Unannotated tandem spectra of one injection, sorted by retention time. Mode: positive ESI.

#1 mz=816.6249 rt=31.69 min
184.0704|1000 133.0841|453 177.1095|102 117.0893|81

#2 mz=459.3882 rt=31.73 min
403.2852|1000 441.2469|646 442.3939|392 399.2383|356 401.0788|270 329.2347|191 423.3999|181 371.2545|145 400.3374|117 281.9624|107 165.1324|103 339.3036|103 285.0919|101 309.2956|96 417.2746|84 385.2801|77 415.3158|68 265.1877|65 269.2815|61 281.1111|59 361.4166|57 211.1395|57 321.1992|57 370.2896|56 258.1651|53 431.0975|49 414.3672|47

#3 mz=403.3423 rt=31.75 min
385.2963|1000 367.3360|576 384.3332|266 366.3676|181 365.1887|55 383.3957|49 259.2468|44 258.2396|43

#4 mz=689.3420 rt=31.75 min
577.2176|1000 521.1562|247 633.2797|134

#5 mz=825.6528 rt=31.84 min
424.2711|1000 425.2728|703 423.2982|562 807.5433|192 766.8651|100 782.4880|69 808.4933|52 607.3203|51 816.0612|44 575.9514|43

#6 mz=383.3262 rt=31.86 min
323.2058|1000 365.3623|480 324.2710|84

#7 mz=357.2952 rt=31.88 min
316.8534|1000 267.9638|315 326.8486|232 115.0374|177 227.9217|127 317.8542|46 298.8415|44

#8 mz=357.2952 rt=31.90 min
339.3091|1000 245.1381|734 269.1137|212 151.0533|181 111.0781|164 315.1903|161 286.9861|140 297.2396|132 233.1577|131 267.3298|125 296.2916|118 210.0851|102 340.0902|102 217.1593|100 347.1885|83 228.1574|81 229.1392|81 160.0007|76 277.2181|72 162.2061|71 329.2982|66 225.2692|63 321.2866|62 272.9418|61 71.0052|58 275.1202|56 239.1265|56 185.2043|53

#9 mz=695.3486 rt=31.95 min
184.0705|1000 329.2374|737 294.9475|312 330.2424|198 185.0758|143 311.2874|127 506.3391|115 368.9690|111 146.9794|111 310.2362|103 507.3937|71 313.1335|70 441.7070|65 538.6843|65 120.9277|63 192.8534|62 456.2882|59 158.9857|57 177.1335|55

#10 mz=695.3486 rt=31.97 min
635.5067|1000 677.4704|980 597.5366|507 636.5014|428 676.4551|413 439.2124|386 184.2030|370 637.3351|347 506.3486|343 654.1640|343 294.9968|338 678.3941|333 665.0283|333 649.3162|295 578.8095|281 492.2767|277 660.6035|269 579.5520|264 633.3517|258 411.0206|245 450.2940|241 523.2935|218 651.7980|205 354.2836|197 505.1914|195 645.4279|192 658.9351|183 495.3467|172

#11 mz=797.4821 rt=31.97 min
184.0703|1000 797.4908|381 146.9794|170 738.5385|167 185.0742|130 614.4755|100 656.4822|57 164.9179|56 592.5634|54 219.1707|46 638.4664|45

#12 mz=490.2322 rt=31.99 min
223.9747|1000 222.9733|979 224.9754|539 487.2069|82 488.2156|80 490.2290|76 95.0843|70 109.0997|56 205.9707|55 97.0999|51 486.2004|45 206.9798|44 207.9825|43

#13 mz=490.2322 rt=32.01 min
487.2377|1000 488.2057|855 471.2633|103 472.5494|90 473.3758|72 486.2411|70 263.1815|53 485.2991|40

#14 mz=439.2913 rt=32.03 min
421.3612|1000 395.1884|459 422.3393|427 326.9474|314 383.3455|309 351.2907|238 324.9336|201 379.2778|186 380.2913|183 253.1204|166 355.3973|165 233.2139|161 361.2227|138 407.2039|117 381.3242|108 404.2886|103 403.2312|103 397.2852|93 396.3737|92 393.3700|90 411.4368|87 267.1255|83 376.2855|73 430.3658|73 171.1086|71 247.1849|67 299.2727|65 291.0702|62

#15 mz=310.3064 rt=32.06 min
293.2442|1000 275.2239|559 240.1804|80 226.1785|56 292.2555|51 142.1838|51 183.9594|48 163.1422|43

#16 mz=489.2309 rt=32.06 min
489.2283|1000 222.9733|664 487.2132|498 486.2009|200 485.1993|102 224.9755|78 223.9747|69 97.1000|67 263.2333|52 95.0843|50 109.0998|48 279.2278|34 111.1153|31 206.9791|29 123.1151|28 133.0993|27

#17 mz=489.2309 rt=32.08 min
487.2245|1000 486.2016|129 400.9281|115 471.3061|95 485.2489|86 470.3008|74 433.2916|46 263.1843|45

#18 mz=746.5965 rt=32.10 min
183.9597|1000 728.4335|110 605.6615|82 504.2917|49 687.5143|46 624.3513|41

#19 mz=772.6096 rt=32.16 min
755.6207|1000 183.9900|479 754.6394|173 713.6162|173 631.7452|46

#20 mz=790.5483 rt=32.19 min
605.6744|1000 731.5634|719 772.5947|689 184.0735|361 649.5497|226 773.5165|136 650.5823|112 603.6201|103 758.6027|68 690.5148|66 703.4177|50 754.7661|49 515.5436|49 680.7196|47 606.9551|45 519.3126|43 759.8258|43 583.3789|42 185.0097|42

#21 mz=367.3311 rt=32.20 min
308.9935|1000 367.3265|673 293.2635|666 159.0829|393 340.0942|355 311.2851|338 255.1910|321 241.2448|316 145.1253|292 219.1918|281 147.1642|270 349.3287|210 133.0497|203 227.1693|199 213.1319|196 275.2478|174 173.1116|170 247.2325|135 273.2387|134 199.1217|128 283.2287|126 201.1587|122 339.3955|122 161.0938|115 285.2351|115 233.1942|113 187.1539|110 149.1452|100

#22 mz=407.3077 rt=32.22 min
407.3045|1000 295.0570|171 389.2321|107 348.3086|36 277.0490|36 347.0353|32 363.2019|22 349.2260|13 183.0217|12 365.0593|11 351.3011|9 323.3545|9 337.1333|7 308.9844|7 217.0883|7

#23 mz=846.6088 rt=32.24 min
661.6943|1000 828.6235|832 787.5385|522 803.4563|198 810.6407|141 759.4244|132 837.6519|76 639.4880|76 790.4934|72 829.7925|62 705.6339|57 748.6963|51 658.6467|51 184.1441|47 726.6622|45 722.7930|43 662.5109|41

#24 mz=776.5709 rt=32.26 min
758.5375|1000 184.0484|424 591.6476|314 635.5803|176 759.4354|121 717.5507|84 732.4357|79 733.4781|78 636.5388|76 510.1858|74 617.6534|60 464.1791|60 522.3518|60 714.5270|58 718.9259|55 618.5862|53 704.5322|49 596.5140|46 740.7010|44 382.2352|41

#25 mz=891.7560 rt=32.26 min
491.2312|1000 184.0703|308 489.2179|192 804.5422|129 490.2314|104 708.5149|82 224.9756|74 488.2155|61

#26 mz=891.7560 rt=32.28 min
491.2224|1000 873.7136|810 804.6406|591 832.5394|380 833.5162|289 882.8260|285 607.0386|208 490.5177|191 874.7255|190 706.7573|182 607.9229|165 860.5872|129 855.8195|126 859.4822|121 792.5869|108 805.7441|105 631.7211|104 285.9557|99 523.3066|98 863.5774|84 736.5408|81 521.5165|80 546.0431|79 812.7922|76 791.4248|75 772.5055|74 771.8896|71 715.8114|70

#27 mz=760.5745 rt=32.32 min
184.0273|1000 743.5908|272 742.7172|121 575.6376|94 617.4434|67 760.5635|55

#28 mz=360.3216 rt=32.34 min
360.3216|1000 122.0947|374 105.0685|148 320.8498|73 269.9620|19 330.8454|15

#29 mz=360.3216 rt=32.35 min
121.9854|1000 105.1075|245 342.1803|139

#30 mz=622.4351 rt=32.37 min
183.9901|1000 338.0629|134 604.3824|92

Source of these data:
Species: Homo sapiens
MS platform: LTQ Orbitrap Velos
Preparation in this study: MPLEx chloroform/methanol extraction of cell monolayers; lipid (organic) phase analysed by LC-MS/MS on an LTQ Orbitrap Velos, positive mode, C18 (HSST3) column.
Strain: Calu-3
Material: cultured lung cells, lipid extract
Treatment: pandemic H1N1 influenza virus (Cal04)
Extract: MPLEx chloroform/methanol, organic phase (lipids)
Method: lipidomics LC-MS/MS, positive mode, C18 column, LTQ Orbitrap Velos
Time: 48 h
Study: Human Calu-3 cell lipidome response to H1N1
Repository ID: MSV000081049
